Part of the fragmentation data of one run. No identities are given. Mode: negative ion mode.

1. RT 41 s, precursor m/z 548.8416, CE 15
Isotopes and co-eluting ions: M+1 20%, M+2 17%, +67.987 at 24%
#mass/charge  Height
458.7395  261
428.7091  235
400.7716  216
394.7723  270
360.7975  223
354.7739  257
340.8281  303
310.7818  207
303.2602  200
302.8499  200
294.8187  202
292.8238  207
268.7974  193
260.8739  223
250.8298  202
236.8626  408
234.8591  241
210.8399  223
178.8953  197
154.8943  257
94.9251  463
92.9267  1000

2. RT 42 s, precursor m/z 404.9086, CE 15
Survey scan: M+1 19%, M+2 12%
#mass/charge  Height
306.0770  268
305.9232  299
292.8252  299
260.8791  400
252.2283  383
242.8772  367
236.8629  597
234.8677  816
234.8582  235
191.9736  536
186.9365  222
157.1761  237
154.0607  367
137.0338  276
110.9244  313
104.9515  229
96.9684  337
94.9250  336
94.9218  338
92.9285  1000
78.9582  390
55.9940  306

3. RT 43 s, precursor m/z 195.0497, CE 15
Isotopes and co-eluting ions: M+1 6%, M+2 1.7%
#mass/charge  Height
195.0491  1000
189.7929  595
177.0414  662
176.8365  729
170.1264  473
161.1857  567
159.2081  500
148.0927  514
141.1797  485
140.9512  648
130.9694  771
126.8604  634
113.0078  1000
99.0089  838
86.0990  527
86.0092  622
85.0746  648
78.9602  973
75.0082  527
66.0682  500
60.9638  527
56.0150  459

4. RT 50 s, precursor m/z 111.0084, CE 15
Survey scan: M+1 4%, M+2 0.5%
#mass/charge  Height
111.0095  1000
54.8645  762

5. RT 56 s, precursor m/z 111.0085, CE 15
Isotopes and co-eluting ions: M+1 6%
#mass/charge  Height
71.9811  1000

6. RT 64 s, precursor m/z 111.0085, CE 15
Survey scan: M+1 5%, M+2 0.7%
#mass/charge  Height
108.8209  1000

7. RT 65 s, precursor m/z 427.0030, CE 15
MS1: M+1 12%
#mass/charge  Height
427.0003  60
322.9972  97
261.0014  45
259.0169  57
255.0473  88
253.9746  75
245.9756  60
232.9518  56
224.9213  107
218.9861  105
195.0511  84
191.0193  840
173.0091  117
151.8876  50
148.9826  110
148.0367  45
130.9989  48
129.0185  106
111.0083  1000
99.0090  50
86.0322  88
85.0292  146

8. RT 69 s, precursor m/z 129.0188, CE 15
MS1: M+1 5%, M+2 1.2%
#mass/charge  Height
128.0845  1000

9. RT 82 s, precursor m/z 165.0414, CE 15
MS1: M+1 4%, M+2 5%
#mass/charge  Height
165.0401  1000
150.0658  202
150.0152  221
124.0128  201
122.0342  451
106.9815  154
94.0414  183
93.9474  365

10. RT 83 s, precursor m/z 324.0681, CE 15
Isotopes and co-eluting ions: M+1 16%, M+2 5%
#mass/charge  Height
262.2458  25
202.0383  37
199.0715  66
190.9217  24
188.9907  54
187.0234  29
174.9306  38
149.0469  111
149.0408  60
148.0397  1000
147.0323  67
146.0269  25
134.0473  337
126.0269  39
120.0498  26
120.0439  126
107.0379  59
104.0086  24
99.0109  25
99.0074  26
92.0501  33
87.0091  52

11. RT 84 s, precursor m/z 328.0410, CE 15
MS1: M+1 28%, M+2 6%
#mass/charge  Height
328.0412  184
281.0627  36
214.9934  34
192.9921  32
188.9837  96
174.9837  38
148.0905  31
148.0409  44
144.0331  50
137.9952  34
135.0526  95
134.0473  1000
127.0487  36
111.0097  37
109.0285  34
108.0363  54
108.0297  59
107.0367  179
104.9765  40
92.0265  29
87.0103  59
71.0109  31

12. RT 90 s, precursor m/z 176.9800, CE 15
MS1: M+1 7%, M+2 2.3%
#mass/charge  Height
176.9778  187
165.0286  618
164.0224  280
162.0567  292
138.0308  373
137.0244  257
136.0344  175
136.0271  338
135.0338  1000
135.0280  497
123.1475  606
123.0098  583
122.0225  245
120.0062  198
110.0404  245
94.0282  222
92.0269  210

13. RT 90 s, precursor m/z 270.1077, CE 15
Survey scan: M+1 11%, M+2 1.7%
#mass/charge  Height
258.9559  230
253.0778  1000
229.1548  351
228.0145  243
204.9786  297
196.9247  378
186.8586  257
182.9957  554
181.1001  487
176.0708  216
167.0823  269
160.0605  311
159.0464  270
145.0616  203
143.9758  351
139.0407  216
134.0461  268
124.9922  257
116.0718  500
111.0078  500
109.0410  203
99.0662  203

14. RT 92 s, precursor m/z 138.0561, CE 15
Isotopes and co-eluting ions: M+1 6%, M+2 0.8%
#mass/charge  Height
138.0545  1000
107.3197  850
93.0529  900

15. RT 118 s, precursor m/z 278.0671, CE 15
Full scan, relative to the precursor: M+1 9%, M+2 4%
#mass/charge  Height
278.0667  1000
260.0579  86
215.1096  15
214.1059  18
198.0495  10
197.0426  38
184.0278  9
182.0216  117
171.1042  12
169.0173  16
168.0029  19
166.9988  12
135.0434  14
125.0087  25
124.0069  374
123.0092  57
110.0672  9
106.9801  53
97.0300  12
95.0132  30
88.9108  14
79.9565  40

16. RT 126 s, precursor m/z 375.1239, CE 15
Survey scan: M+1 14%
#mass/charge  Height
375.1251  473
323.8681  34
301.0517  53
299.0729  131
291.0363  30
227.9945  29
203.0005  477
202.1126  39
201.1131  70
199.0964  203
181.0862  62
147.0423  28
147.0322  37
141.0921  46
123.0446  1000
122.0346  27
113.0368  32
113.0245  256
108.0217  31
87.0081  43
85.0283  53
75.0087  31

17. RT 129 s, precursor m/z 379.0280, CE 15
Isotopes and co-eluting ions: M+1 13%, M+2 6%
#mass/charge  Height
379.0300  22
315.1712  83
300.0751  43
299.0737  148
269.1833  21
204.9999  27
204.9940  23
204.0025  84
203.0005  1000
175.0240  44
145.0967  23
124.0479  83
123.0447  917
122.0361  40
113.0242  103
99.0086  21
97.0295  22
85.0298  29
79.9576  21

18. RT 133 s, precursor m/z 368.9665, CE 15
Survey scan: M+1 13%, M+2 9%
#mass/charge  Height
174.9861  40
173.9931  73
172.9903  1000
94.0375  24
93.0344  279
79.9575  30

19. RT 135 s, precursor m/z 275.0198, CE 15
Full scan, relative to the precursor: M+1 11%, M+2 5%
#mass/charge  Height
244.9879  47
237.1157  48
198.0505  68
198.0458  42
197.0451  540
195.0661  35
191.9540  78
182.0210  1000
180.0415  285
166.9966  328
165.0187  79
165.0143  45
150.0315  32
138.0308  113
137.0233  131
136.0522  47
124.0127  76
123.0083  894
107.9554  42
107.0450  33
96.0156  83
95.0138  292

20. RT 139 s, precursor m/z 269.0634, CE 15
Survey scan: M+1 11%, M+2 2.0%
#mass/charge  Height
224.0597  328
204.8650  258
200.0005  208
193.0528  470
193.0466  791
191.0295  258
190.9810  218
189.1132  199
188.0979  217
188.0923  1000
178.0250  844
177.0397  367
176.0101  457
162.0286  298
147.0439  487
143.1596  228
134.0354  258
133.0277  238
116.0683  506
101.0247  285
97.0302  318
85.0287  248

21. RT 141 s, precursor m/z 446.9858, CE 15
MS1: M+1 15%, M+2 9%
#mass/charge  Height
446.9849  23
213.9974  50
213.0031  87
212.0003  1000
132.0448  70
80.9651  46
79.9571  38

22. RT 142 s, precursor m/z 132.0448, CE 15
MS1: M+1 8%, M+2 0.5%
#mass/charge  Height
132.0410  925
100.7055  631
92.0276  1000

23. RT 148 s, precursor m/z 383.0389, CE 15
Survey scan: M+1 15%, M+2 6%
#mass/charge  Height
383.0381  1000
304.0873  167
303.0838  744
285.0738  91
261.0727  77
259.0945  168
244.0718  108
220.0730  383
220.0672  118
219.0636  63
217.0826  77
216.9778  144
207.0648  101
204.0426  85
201.0542  131
179.0350  81
165.0182  184
164.0109  63
137.0237  681
122.0356  148
109.0289  62
97.0303  65

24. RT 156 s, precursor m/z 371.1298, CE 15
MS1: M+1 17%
#mass/charge  Height
291.1383  275
291.1038  43
290.1365  1000
290.0954  51
203.0544  40
201.0195  46
199.0954  78
193.0460  52
169.1034  129
168.1025  582
153.0912  124
151.0960  57
150.0921  68
148.0503  67
140.0730  44
134.9239  40
122.0319  54
121.1221  42
121.0292  118
93.0348  54
84.0457  286
79.9591  78

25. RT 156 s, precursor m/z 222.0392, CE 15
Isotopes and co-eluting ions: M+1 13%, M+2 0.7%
#mass/charge  Height
180.0668  175
179.0721  145
165.0509  289
157.0854  382
153.0591  341
140.9437  145
135.0470  1000
127.9964  475
108.0455  238

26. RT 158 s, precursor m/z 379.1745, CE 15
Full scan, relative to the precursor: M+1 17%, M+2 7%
#mass/charge  Height
379.1747  1000
362.1679  15
361.1645  47
333.1352  5
96.9599  17

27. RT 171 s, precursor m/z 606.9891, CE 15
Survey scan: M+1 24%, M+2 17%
#mass/charge  Height
398.9941  24
398.0029  32
396.9984  272
189.0030  32
188.0089  79
187.0063  1000
107.0502  136
79.9573  20

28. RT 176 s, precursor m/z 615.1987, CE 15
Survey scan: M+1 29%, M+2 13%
#mass/charge  Height
189.0034  48
188.0133  24
188.0064  27
187.0059  1000
107.0497  103

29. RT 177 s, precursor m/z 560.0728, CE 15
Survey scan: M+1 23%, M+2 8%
#mass/charge  Height
493.0677  53
480.1786  25
448.9977  34
427.1914  24
334.1632  23
294.9462  22
254.9964  24
241.9736  31
195.0449  26
189.0040  31
188.0098  189
187.0056  1000
174.0707  23
172.8603  28
172.1094  23
167.8994  26
153.0052  23
151.0724  30
139.0421  32
108.0536  39
107.0499  234
85.0323  27

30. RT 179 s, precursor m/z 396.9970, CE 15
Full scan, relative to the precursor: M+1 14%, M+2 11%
#mass/charge  Height
379.1357  95
337.1510  58
317.1380  96
257.1147  47
234.1194  50
221.1166  70
221.0803  70
205.1199  130
204.1092  101
203.1073  367
195.0642  50
193.0324  42
187.0762  65
187.0054  1000
164.1181  46
163.1126  234
151.0779  56
137.0967  292
123.0093  44
113.0263  81
107.0487  385
79.9569  52

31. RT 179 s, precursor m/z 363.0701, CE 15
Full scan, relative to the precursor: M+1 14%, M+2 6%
#mass/charge  Height
287.8856  356
269.0747  394
248.9661  298
237.1106  634
236.0587  317
209.0883  546
209.0809  450
191.1414  287
189.0676  298
178.0624  327
177.0522  342
167.0356  827
163.0764  337
163.0094  279
150.0343  452
137.0968  365
133.1484  269
125.0968  1000
113.9705  337
112.9350  692
89.0241  384
71.0163  269

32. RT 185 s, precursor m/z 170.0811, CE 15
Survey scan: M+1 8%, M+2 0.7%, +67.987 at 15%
#mass/charge  Height
93.0331  1000

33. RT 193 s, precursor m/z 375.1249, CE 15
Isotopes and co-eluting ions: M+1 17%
#mass/charge  Height
316.0494  65
294.1587  67
292.1493  259
290.1308  72
283.1743  82
263.8651  107
239.0920  86
201.1176  95
199.1321  97
199.0972  1000
191.0708  84
163.9226  65
155.1061  222
141.0928  145
137.0965  55
135.1366  55
135.0473  406
129.0166  67
122.0367  88
101.0207  59
99.0601  147
99.0089  964

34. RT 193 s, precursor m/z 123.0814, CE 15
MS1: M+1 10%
#mass/charge  Height
123.0447  1000

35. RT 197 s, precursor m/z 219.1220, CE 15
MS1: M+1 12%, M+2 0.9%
#mass/charge  Height
171.1016  705
142.9022  452
124.0177  1000
99.0793  364

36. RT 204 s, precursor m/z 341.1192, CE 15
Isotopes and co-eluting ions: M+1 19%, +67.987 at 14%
#mass/charge  Height
317.1241  330
261.9118  297
234.0213  352
210.1624  297
205.9997  561
201.1081  517
186.0517  615
185.8322  461
184.0017  716
181.1334  297
179.0346  341
175.0247  571
169.0314  735
169.0266  651
167.1099  297
163.0737  692
162.1286  297
158.0609  1000
131.0705  308
129.0587  297
124.0103  392
113.0226  450

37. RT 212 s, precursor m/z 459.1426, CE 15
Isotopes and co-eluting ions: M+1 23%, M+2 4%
#mass/charge  Height
403.1977  87
363.1638  214
355.0458  102
353.7925  77
349.0843  252
344.0694  87
287.0189  77
285.1107  299
284.1018  172
283.1887  199
283.1173  1000
256.1385  87
240.1327  137
239.1272  944
231.0778  90
221.1196  77
169.9513  75
161.0616  72
152.1144  82
131.0361  77
115.0046  139
85.0313  137

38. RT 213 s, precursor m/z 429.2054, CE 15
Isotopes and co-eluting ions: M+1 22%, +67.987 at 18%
#mass/charge  Height
429.2095  1000
429.2023  470
386.1781  117
383.1302  171
383.1192  177
285.0040  105
265.1040  186
260.7495  108
260.0650  108
257.1750  108
255.1567  188
253.1454  127
253.0147  275
226.0182  150
217.0823  165
209.1655  165
187.1370  297
187.1316  172
182.9971  111
182.9514  126
127.0772  105
71.0132  111

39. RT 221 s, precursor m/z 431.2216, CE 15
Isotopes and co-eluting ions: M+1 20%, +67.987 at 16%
#mass/charge  Height
431.2247  1000
388.1963  103
387.1980  686
387.1774  92
369.1844  103
328.9994  103
327.1728  71
306.1421  84
264.8514  105
257.1745  127
255.1549  88
235.9104  90
207.0608  118
196.2317  75
193.0337  75
176.9820  77
160.0783  79
129.0230  62
113.0225  131
105.0705  86
75.0055  69
72.9940  101

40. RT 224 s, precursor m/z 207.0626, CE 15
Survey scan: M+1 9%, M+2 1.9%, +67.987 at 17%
#mass/charge  Height
179.0716  239
165.0761  479
162.9800  211
161.0572  1000
148.9931  268
139.0771  972
128.9931  253
126.9961  268
125.0241  253
117.9367  352
98.0079  408

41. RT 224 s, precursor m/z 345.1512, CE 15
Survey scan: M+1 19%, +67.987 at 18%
#mass/charge  Height
345.1468  625
292.1973  607
269.0443  303
268.1240  286
265.3123  768
265.0524  607
237.0405  447
227.1239  482
219.1074  447
197.0688  696
179.0222  696
177.0918  393
170.0594  286
168.0385  929
155.0730  297
116.0473  411
112.9901  322
112.0163  375
106.9815  354
99.0574  339
97.9467  625
87.0094  1000

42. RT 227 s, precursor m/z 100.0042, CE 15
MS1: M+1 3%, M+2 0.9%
#mass/charge  Height
52.9497  1000

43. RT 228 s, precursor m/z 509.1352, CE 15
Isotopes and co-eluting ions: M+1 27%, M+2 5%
#mass/charge  Height
445.1817  824
395.0716  584
357.0884  647
335.1443  824
334.1599  627
331.1291  549
299.0607  686
296.9895  608
286.7779  627
285.8772  1000
266.1437  588
244.0493  627
242.8793  608
198.0658  706
197.0718  765
197.0650  765
179.1057  843
170.0818  725
164.0716  529
132.9395  980
113.0263  627
86.0257  804

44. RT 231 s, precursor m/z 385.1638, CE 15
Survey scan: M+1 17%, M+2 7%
#mass/charge  Height
385.1637  1000
98.9562  9
96.9604  226
79.9590  8

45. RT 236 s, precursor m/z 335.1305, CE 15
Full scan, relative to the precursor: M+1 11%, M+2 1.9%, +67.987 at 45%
#mass/charge  Height
335.1292  102
279.0929  134
264.8354  95
257.1155  159
257.0980  176
257.0811  134
256.0970  1000
246.0445  162
240.0611  120
236.2272  95
225.8736  99
222.0654  123
221.1408  127
217.8602  102
207.8579  437
176.0057  169
162.0343  106
159.1038  95
145.0636  197
135.0473  610
123.0457  449
97.9320  102

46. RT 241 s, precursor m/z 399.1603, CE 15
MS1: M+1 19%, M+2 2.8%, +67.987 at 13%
#mass/charge  Height
399.1591  680
388.3394  288
333.1384  320
316.1551  256
294.1470  240
288.0188  471
288.0125  592
276.0584  376
244.0251  304
225.1460  288
225.1089  272
223.0950  1000
213.2328  472
213.1745  248
212.9375  472
181.0874  528
174.9556  248
173.8948  232
151.9218  240
151.0026  240
119.0864  336
113.0232  439

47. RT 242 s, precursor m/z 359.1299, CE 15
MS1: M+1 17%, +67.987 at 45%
#mass/charge  Height
281.1335  55
266.1128  30
251.0909  95
187.1313  132
185.1205  80
184.1045  77
183.1014  1000
183.0058  31
180.0402  44
167.0332  36
157.8983  39
155.1057  79
141.1287  47
139.1132  36
137.0961  74
127.1127  33
124.0078  29
113.0246  78
111.0805  53
100.0482  29
95.0133  49
85.0303  29

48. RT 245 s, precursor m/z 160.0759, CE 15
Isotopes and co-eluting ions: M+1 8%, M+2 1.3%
#mass/charge  Height
143.5406  1000

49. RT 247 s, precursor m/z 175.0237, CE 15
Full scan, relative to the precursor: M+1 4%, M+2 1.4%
#mass/charge  Height
53.6760  1000

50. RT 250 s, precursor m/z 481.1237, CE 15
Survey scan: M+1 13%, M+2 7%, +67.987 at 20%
#mass/charge  Height
466.1113  149
414.1418  144
413.2083  194
402.1841  169
397.0054  139
350.7625  144
345.1505  1000
324.7625  134
321.0866  184
320.0541  174
309.0080  314
308.0915  134
273.0720  234
271.0612  174
261.1453  199
229.0186  284
208.1017  179
193.1217  224
187.0029  179
177.0166  363
116.0123  139
107.0152  269

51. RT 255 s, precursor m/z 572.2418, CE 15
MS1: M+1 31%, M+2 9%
#mass/charge  Height
572.2421  1000
495.7726  9
440.1162  6
435.9685  5
430.4635  5
424.8373  6
322.0620  6
209.0803  19
209.0736  9
200.0718  5
111.0081  9
98.9548  8
96.9596  87
79.9598  12

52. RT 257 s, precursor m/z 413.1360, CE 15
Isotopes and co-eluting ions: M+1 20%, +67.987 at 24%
#mass/charge  Height
395.1349  620
347.1688  134
347.1555  100
346.1570  318
345.1646  164
345.1512  408
281.1021  124
277.0650  308
244.0563  127
243.0526  251
241.0868  147
236.0945  154
226.0578  187
225.0517  164
217.0795  198
210.0860  201
209.0793  1000
209.0743  342
165.0878  224
163.0717  161
143.1058  141
135.0168  104

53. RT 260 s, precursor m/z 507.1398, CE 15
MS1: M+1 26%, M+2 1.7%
#mass/charge  Height
507.1384  620
332.1184  110
332.1090  103
331.1120  620
318.0957  50
317.0940  174
316.0890  1000
315.0851  53
315.0775  66
302.0691  200
301.0664  991
300.0669  39
300.0580  116
285.0719  53
257.0764  129
237.1250  40
235.0930  79
234.0878  202
219.0649  37
217.0806  43
195.1126  44
167.0367  33

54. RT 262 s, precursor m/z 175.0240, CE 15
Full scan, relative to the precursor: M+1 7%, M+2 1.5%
#mass/charge  Height
146.9590  1000

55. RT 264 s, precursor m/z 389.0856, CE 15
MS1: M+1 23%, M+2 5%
#mass/charge  Height
389.0858  948
345.1499  78
325.1572  74
266.1426  104
265.1435  214
250.1175  239
235.0957  1000
231.8608  62
218.0978  130
217.0863  87
213.1107  62
199.1313  67
195.0650  524
181.1771  80
181.0465  197
180.0421  926
167.0334  278
166.0260  151
166.0213  80
165.0166  360
139.0406  109
137.0241  168

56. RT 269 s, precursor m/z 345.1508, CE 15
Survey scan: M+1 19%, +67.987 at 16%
#mass/charge  Height
345.1507  1000
330.1331  45
327.1055  56
307.2180  40
279.1138  61
277.1022  56
269.1358  47
269.0814  63
229.0425  61
227.8754  52
180.0053  47
178.0188  52
173.0544  61
168.0044  44
165.9930  91
162.0356  45
155.0339  80
131.0339  42
130.0663  40
125.0594  49
113.0250  44
71.0127  52

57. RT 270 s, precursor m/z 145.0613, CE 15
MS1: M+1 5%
#mass/charge  Height
99.9256  947
56.9369  1000

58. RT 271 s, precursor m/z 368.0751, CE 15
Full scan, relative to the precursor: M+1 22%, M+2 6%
#mass/charge  Height
368.0748  565
348.6615  46
324.0227  36
321.8992  28
290.1235  44
289.1238  140
288.1210  694
284.0225  27
279.0817  27
208.0970  36
192.0740  49
191.0703  711
175.0734  27
136.0480  96
135.0449  1000
113.9297  30
111.0861  30
107.0507  28
96.0448  119
80.9664  28
71.0127  28
69.0348  28

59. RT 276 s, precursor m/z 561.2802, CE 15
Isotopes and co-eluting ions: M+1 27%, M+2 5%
#mass/charge  Height
561.2885  66
561.2781  179
429.8293  31
361.2845  28
321.1705  22
270.1493  247
269.7675  22
269.1472  1000
252.1405  23
251.1375  131
251.1283  23
226.7963  22
225.1611  26
219.0651  25
207.1494  154
201.0223  27
146.0611  44
145.0617  185
140.1079  82
127.0509  255
101.0741  22
85.0310  23

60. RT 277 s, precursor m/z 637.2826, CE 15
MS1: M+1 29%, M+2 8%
#mass/charge  Height
637.2828  573
632.6776  36
422.0748  28
367.1428  24
347.1575  28
347.1280  20
346.1586  180
346.0153  21
345.1508  1000
273.0377  25
271.1559  25
270.1500  194
269.1471  724
251.1389  103
225.1569  33
207.1493  64
163.0402  21
145.0627  108
127.0517  52
113.0234  32
87.0072  20
85.0299  70

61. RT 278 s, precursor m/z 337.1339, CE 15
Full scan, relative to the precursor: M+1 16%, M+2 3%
#mass/charge  Height
290.1716  342
283.0952  141
269.1447  104
267.0600  141
260.1269  1000
145.0626  116
138.0944  104
131.0833  122
127.0513  159
122.0337  128

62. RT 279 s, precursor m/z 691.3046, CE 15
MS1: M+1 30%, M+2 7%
#mass/charge  Height
347.1566  22
346.1545  150
345.1511  1000

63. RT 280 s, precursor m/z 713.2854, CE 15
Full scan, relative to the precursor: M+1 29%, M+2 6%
#mass/charge  Height
713.2852  1000
347.1589  27
346.1538  145
345.1514  938
113.0245  23

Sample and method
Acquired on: Waters SYNAPT G2-S
